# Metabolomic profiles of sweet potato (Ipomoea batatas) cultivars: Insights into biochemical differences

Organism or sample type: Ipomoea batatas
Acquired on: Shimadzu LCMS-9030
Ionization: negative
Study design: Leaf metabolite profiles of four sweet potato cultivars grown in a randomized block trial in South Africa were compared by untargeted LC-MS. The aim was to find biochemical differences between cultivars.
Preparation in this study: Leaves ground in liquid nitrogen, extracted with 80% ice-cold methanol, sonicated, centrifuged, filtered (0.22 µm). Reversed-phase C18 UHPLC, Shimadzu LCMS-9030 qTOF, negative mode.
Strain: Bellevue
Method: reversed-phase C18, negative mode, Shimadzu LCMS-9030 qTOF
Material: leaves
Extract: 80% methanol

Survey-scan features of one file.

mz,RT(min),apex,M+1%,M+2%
419.230,4.18,1.8e3,-,-
481.174,4.18,1.2e3,-,-
711.398,4.18,1.2e3,-,-
678.502,4.19,2.0e3,-,-
477.105,4.19,1.4e3,-,-
683.286,4.19,1.2e3,-,-
605.222,4.19,1.1e3,-,-
725.242,4.19,9.3e2,-,-
775.474,4.19,1.7e3,46,-
596.308,4.19,1.7e3,42,-
621.147,4.19,1.6e3,46,-
563.106,4.19,1.3e3,-,-
578.288,4.19,8.6e2,-,-
423.167,4.19,2.9e3,-,-
725.345,4.19,1.6e3,-,-
537.259,4.19,1.2e3,-,-
970.627,4.19,8.2e2,-,-
395.113,4.20,1.1e3,-,-
677.335,4.20,1.1e3,-,-
791.493,4.20,2.2e3,45,-
726.513,4.20,2.0e3,-,-
899.267,4.20,1.1e3,-,-
789.483,4.20,1.0e3,-,-
557.194,4.20,8.7e2,-,-
805.242,4.20,8.5e2,-,-
389.255,4.21,1.5e3,-,-
724.648,4.21,1.4e3,-,-
511.175,4.21,1.3e3,-,-
605.318,4.21,9.0e2,-,-
733.290,4.21,1.1e3,-,-
989.623,4.21,1.1e3,67,-
468.218,4.21,8.2e2,-,-
312.121,4.21,1.3e3,-,-
740.495,4.22,3.3e3,35,-
493.210,4.22,1.2e3,-,-
597.270,4.22,1.2e3,-,-
314.980,4.22,1.1e3,-,-
734.308,4.22,9.4e2,-,-
660.242,4.22,8.5e2,-,-
627.270,4.22,9.6e2,-,-
699.272,4.22,8.5e2,-,-
515.252,4.22,1.6e3,-,-
520.174,4.22,1.2e3,-,-
581.266,4.22,1.2e3,-,-
319.167,4.22,1.1e3,-,-
639.226,4.22,9.1e2,-,-
496.195,4.22,8.1e2,-,-
659.241,4.23,1.9e3,-,-
743.255,4.23,1.2e3,-,-
601.227,4.23,1.1e3,-,-
649.309,4.23,3.0e3,37,-
467.214,4.23,2.9e3,-,-
595.282,4.23,2.7e3,54,-
661.254,4.23,2.2e3,36,-
275.114,4.23,1.3e3,-,-
715.278,4.23,1.2e3,-,-
581.222,4.23,8.5e2,-,-
571.240,4.23,2.9e3,38,-
417.250,4.23,1.4e3,-,-
711.287,4.23,1.3e3,-,-
424.169,4.23,9.0e2,-,-
518.136,4.23,8.2e2,-,-
445.245,4.24,3.4e3,25,-
462.243,4.24,2.9e3,-,-
603.303,4.24,2.1e3,-,-
417.066,4.24,1.2e3,-,-
591.210,4.24,1.1e3,59,-
578.276,4.24,9.7e2,-,-
514.206,4.24,8.5e2,-,-
499.216,4.24,8.2e2,-,-
599.270,4.24,8.2e2,-,-
569.224,4.24,1.9e3,-,-
667.290,4.24,1.1e3,-,-
751.285,4.24,1.0e3,-,-
617.272,4.24,8.9e2,-,-
451.212,4.25,2.4e3,27,-
457.245,4.25,2.2e3,29,-
557.261,4.25,1.3e3,-,-
675.269,4.25,1.1e3,-,-
611.179,4.25,9.8e2,-,-
547.314,4.25,9.2e2,-,-
577.273,4.25,2.7e3,-,-
501.235,4.25,2.6e3,31,-
607.298,4.25,2.0e3,-,-
617.225,4.25,1.9e3,41,-
511.256,4.25,1.4e3,-,-
421.208,4.25,1.4e3,-,-
443.229,4.25,1.4e3,-,-
603.175,4.25,1.2e3,-,-
595.146,4.25,9.8e2,-,-
561.292,4.25,9.8e2,-,-
593.225,4.25,9.4e2,-,-
563.308,4.25,8.8e2,-,-
599.210,4.25,8.1e2,-,-
513.202,4.25,2.6e3,-,-
575.252,4.25,2.5e3,44,-
533.241,4.25,1.4e3,47,-
648.295,4.25,1.3e3,-,-
559.184,4.25,1.3e3,-,-
535.313,4.25,9.1e2,-,-
671.133,4.25,8.3e2,-,-
505.374,4.26,1.2e3,-,-
617.266,4.26,1.1e3,-,-
291.091,4.26,9.9e2,-,-
517.267,4.26,8.3e2,-,-
381.013,4.26,3.1e3,-,-
299.057,4.26,1.2e3,-,-
933.249,4.26,1.1e3,-,-
335.118,4.27,1.5e3,-,-
381.123,4.27,9.0e2,-,-
827.022,4.27,1.2e3,49,-
469.167,4.27,3.3e3,28,-
919.200,4.27,2.0e3,48,-
953.187,4.27,1.2e3,-,-
409.953,4.27,9.8e2,-,-
961.187,4.27,8.9e2,-,-
897.195,4.27,8.3e2,-,-
811.028,4.28,2.0e3,-,-
942.186,4.28,1.4e3,-,-
314.972,4.28,2.4e3,-,-
935.264,4.28,1.3e3,-,-
300.024,4.28,1.1e3,-,-
573.293,4.28,8.8e2,-,-
941.184,4.29,2.5e3,-,-
986.200,4.29,1.6e3,-,-
298.957,4.29,1.5e3,-,-
410.614,4.29,1.5e3,-,-
812.032,4.29,8.8e2,-,-
409.661,4.29,2.8e3,-,-
455.162,4.29,2.2e3,-,-
584.211,4.29,2.0e3,52,-
411.404,4.29,1.4e3,-,-
581.192,4.30,3.3e3,33,-
565.198,4.30,1.6e3,-,-
928.161,4.30,1.3e3,-,-
411.257,4.30,1.1e3,-,-
407.140,4.30,1.1e3,-,-
314.938,4.30,9.9e2,-,-
411.689,4.30,9.9e2,70,-
411.753,4.30,9.8e2,-,-
599.210,4.30,8.1e2,-,-
409.922,4.30,3.0e3,68,-
298.938,4.30,2.4e3,-,-
410.811,4.30,1.8e3,-,-
409.878,4.30,1.6e3,-,-
411.721,4.30,1.2e3,-,-
411.784,4.30,1.1e3,-,-
409.778,4.30,3.1e3,-,-
411.133,4.30,1.6e3,49,-
330.009,4.30,1.5e3,-,-
410.910,4.30,1.3e3,-,-
410.161,4.31,3.3e3,-,-
409.706,4.31,2.9e3,-,-
409.324,4.31,2.8e3,-,-
455.169,4.31,2.4e3,-,-
314.976,4.31,2.2e3,-,-
410.526,4.31,2.0e3,42,-
411.276,4.31,1.5e3,42,-
410.716,4.31,1.4e3,-,-
533.206,4.31,9.7e2,-,-
409.753,4.31,3.2e3,70,-
410.331,4.31,2.7e3,-,-
410.558,4.31,2.0e3,-,-
411.161,4.31,1.7e3,50,-
410.748,4.31,1.4e3,-,-
410.964,4.31,1.1e3,72,-
411.815,4.31,8.8e2,-,-
407.406,4.31,8.1e2,-,-
409.871,4.32,3.0e3,-,-
410.304,4.32,2.4e3,-,-
410.181,4.32,2.0e3,66,-
763.121,4.32,1.9e3,43,-
411.378,4.32,1.4e3,-,-
759.083,4.32,9.7e2,-,-
410.136,4.32,2.9e3,92,-
410.376,4.32,2.8e3,50,-
409.570,4.32,2.7e3,-,-
863.019,4.32,1.5e3,42,-
413.019,4.32,1.4e3,38,-
711.360,4.32,9.0e2,-,-
409.994,4.32,3.0e3,-,-
409.376,4.32,2.7e3,-,-
410.400,4.32,2.7e3,-,-
410.498,4.32,2.6e3,49,-
410.356,4.32,2.4e3,67,-
410.280,4.32,2.3e3,70,-
409.896,4.32,2.0e3,117,-
409.631,4.32,1.7e3,-,-
990.245,4.32,1.6e3,-,-
611.240,4.32,1.5e3,43,-
410.587,4.32,1.5e3,-,-
410.938,4.32,1.2e3,-,-
410.660,4.32,1.1e3,-,-
659.168,4.32,1.1e3,-,-
857.013,4.32,9.5e2,-,-
411.234,4.33,1.6e3,-,-
411.331,4.33,1.6e3,-,-
945.253,4.33,1.1e3,-,-
743.225,4.33,9.9e2,-,-
409.424,4.33,3.2e3,-,-
330.017,4.33,1.1e3,-,-
411.213,4.33,9.2e2,-,-
349.050,4.33,3.2e3,24,-
941.315,4.33,2.0e3,65,-
409.393,4.33,1.9e3,-,-
900.314,4.33,1.3e3,50,-
989.242,4.34,3.2e3,-,-
478.015,4.34,2.1e3,-,-
411.303,4.34,1.3e3,-,-
410.205,4.34,1.1e3,-,-
409.970,4.35,1.9e3,-,-
921.215,4.35,1.4e3,51,-
411.590,4.35,9.6e2,-,-
329.997,4.35,1.4e3,-,-
621.257,4.35,3.3e3,42,-
375.203,4.35,2.4e3,-,-
745.241,4.35,1.5e3,-,-
409.262,4.36,3.0e3,-,-
490.282,4.36,2.2e3,-,-
409.406,4.36,1.3e3,-,-
535.220,4.36,2.7e3,-,-
479.012,4.36,1.1e3,-,-
305.062,4.36,8.6e2,-,-
433.208,4.36,1.4e3,-,-
711.269,4.36,1.1e3,-,-
575.260,4.37,2.3e3,-,-
466.983,4.37,1.1e3,-,-
409.570,4.37,9.3e2,-,-
536.224,4.37,9.2e2,-,-
915.301,4.37,8.8e2,-,-
578.284,4.37,3.1e3,-,-
511.183,4.37,1.2e3,-,-
809.326,4.37,8.7e2,-,-
434.218,4.37,8.7e2,-,-
498.994,4.38,1.7e3,-,-
760.293,4.38,1.1e3,-,-
885.295,4.38,8.8e2,-,-
505.230,4.38,9.8e2,-,-
400.183,4.39,3.2e3,25,-
743.257,4.39,1.3e3,57,-
409.295,4.39,1.1e3,-,-
485.200,4.39,1.1e3,-,-
477.181,4.39,2.2e3,37,-
715.299,4.39,1.3e3,48,-
467.195,4.39,9.0e2,-,-
662.253,4.39,8.3e2,-,-
515.227,4.39,8.1e2,-,-
939.645,4.39,2.8e3,56,54
759.290,4.39,2.2e3,-,-
410.128,4.39,1.4e3,-,-
565.238,4.39,1.1e3,-,-
409.463,4.39,1.1e3,-,-
409.615,4.39,8.4e2,-,-
709.346,4.40,1.7e3,36,-
447.225,4.40,1.1e3,-,-
409.487,4.40,9.8e2,-,-
409.695,4.40,9.7e2,-,-
483.201,4.40,2.6e3,-,-
541.267,4.40,9.2e2,-,-
535.314,4.40,8.6e2,-,-
619.278,4.40,3.3e3,-,-
495.240,4.40,1.6e3,-,-
661.253,4.40,1.5e3,-,-
455.229,4.40,1.5e3,37,-
664.308,4.40,1.1e3,-,-
717.277,4.40,8.6e2,-,-
611.330,4.41,9.4e2,-,-
687.265,4.41,2.3e3,43,-
337.133,4.41,2.1e3,-,-
409.601,4.41,1.4e3,-,-
668.292,4.41,1.2e3,-,-
451.211,4.41,2.4e3,25,-
453.222,4.41,2.0e3,-,-
594.237,4.41,1.8e3,52,-
462.244,4.41,1.7e3,-,-
481.140,4.41,1.3e3,-,-
501.235,4.41,1.1e3,-,-
395.139,4.42,3.1e3,-,-
663.305,4.42,2.4e3,-,-
499.220,4.42,9.1e2,-,-
409.119,4.42,8.2e2,-,-
447.131,4.42,8.1e2,-,-
620.282,4.43,1.3e3,-,-
535.258,4.43,8.8e2,-,-
414.160,4.43,2.9e3,43,-
561.281,4.43,1.1e3,-,-
757.276,4.43,1.3e3,-,-
713.286,4.43,8.6e2,-,-
409.160,4.44,2.3e3,-,-
569.257,4.44,1.1e3,-,-
469.227,4.44,1.3e3,-,-
689.279,4.44,1.0e3,-,-
417.066,4.44,9.0e2,-,-
713.476,4.44,3.3e3,-,-
437.158,4.44,8.9e2,-,-
401.089,4.45,1.2e3,-,-
409.131,4.45,1.1e3,-,-
699.351,4.45,1.0e3,-,-
601.271,4.45,9.9e2,-,-
574.325,4.45,8.2e2,-,-
407.139,4.45,2.6e3,-,-
567.259,4.45,2.4e3,-,-
371.139,4.45,1.7e3,-,-
643.274,4.45,8.3e2,-,-
715.474,4.45,1.6e3,-,-
621.216,4.45,1.2e3,-,-
659.240,4.46,1.1e3,-,-
597.263,4.46,1.1e3,-,-
789.304,4.46,1.0e3,-,-
617.258,4.46,8.4e2,-,-
515.284,4.46,8.2e2,62,-
714.478,4.46,1.4e3,-,-
699.358,4.46,1.4e3,-,-
560.285,4.46,8.6e2,-,-
225.150,4.47,1.2e3,-,-
531.282,4.47,1.2e3,-,-
293.107,4.47,1.0e3,-,-
575.249,4.47,9.8e2,-,-
561.275,4.47,1.5e3,-,-
357.062,4.47,1.4e3,-,-
568.262,4.47,8.6e2,-,-
671.273,4.47,1.3e3,-,-
625.143,4.48,2.7e3,-,-
463.089,4.48,1.5e3,-,-
537.200,4.48,1.3e3,-,-
633.313,4.48,9.4e2,-,-
917.254,4.48,9.1e2,-,-
609.148,4.48,8.8e2,-,-
567.221,4.48,8.7e2,-,-
415.271,4.48,8.4e2,-,-
441.250,4.49,2.2e3,-,-
557.172,4.49,8.9e2,-,-
578.285,4.49,1.6e3,-,-
581.231,4.49,1.4e3,-,-
547.185,4.49,1.0e3,-,-
626.146,4.49,9.6e2,-,-
523.240,4.49,8.3e2,-,-
543.198,4.49,8.2e2,-,-
993.471,4.49,9.9e2,71,-
617.265,4.49,9.4e2,-,-
533.298,4.49,8.6e2,-,-
538.107,4.49,8.1e2,-,-
971.487,4.50,1.3e3,68,-
383.139,4.50,1.8e3,-,-
509.238,4.50,1.3e3,-,-
447.253,4.50,1.2e3,-,-
642.233,4.50,9.0e2,-,-
887.427,4.50,1.5e3,62,-
427.234,4.51,1.8e3,-,-
583.217,4.51,1.6e3,-,-
469.170,4.51,1.1e3,-,-
419.229,4.51,9.8e2,-,-
909.412,4.51,8.6e2,-,-
443.230,4.51,2.5e3,38,-
615.256,4.51,1.3e3,-,-
593.225,4.51,1.1e3,-,-
697.344,4.51,1.1e3,-,-
666.322,4.51,9.9e2,-,-
423.164,4.51,3.1e3,-,-
425.182,4.51,1.3e3,-,-
736.261,4.51,1.0e3,-,-
437.214,4.51,9.7e2,-,-
487.376,4.52,1.4e3,-,-
424.141,4.52,1.2e3,-,-
449.277,4.52,1.6e3,-,-
453.226,4.52,1.3e3,-,-
491.286,4.52,1.1e3,-,-
565.197,4.52,9.9e2,-,-
357.193,4.52,8.7e2,-,-
327.984,4.52,1.2e3,-,-
665.321,4.53,1.8e3,-,-
641.229,4.53,2.1e3,-,-
395.206,4.53,1.1e3,-,-
328.059,4.54,1.2e3,-,-
423.309,4.54,9.4e2,-,-
209.095,4.54,1.6e3,-,-
939.169,4.54,2.0e3,53,-
486.244,4.54,1.4e3,-,-
855.054,4.54,1.3e3,64,-
423.384,4.54,1.2e3,59,-
313.036,4.54,1.1e3,-,-
343.083,4.55,3.0e3,-,-
193.087,4.55,1.3e3,-,-
295.122,4.55,2.6e3,-,-
423.270,4.55,1.7e3,-,-
713.362,4.55,1.4e3,-,-
525.200,4.55,8.9e2,-,-
227.129,4.55,2.0e3,-,-
446.025,4.55,1.5e3,-,-
423.259,4.55,1.4e3,-,-
423.555,4.55,1.3e3,-,-
423.415,4.55,1.1e3,75,-
423.984,4.55,9.8e2,45,-
424.487,4.55,8.6e2,67,-
581.280,4.55,8.4e2,-,-
423.483,4.56,1.1e3,-,-
423.701,4.56,9.0e2,-,-
492.031,4.56,2.0e3,-,-
424.139,4.56,1.2e3,-,-
870.074,4.56,3.1e3,62,-
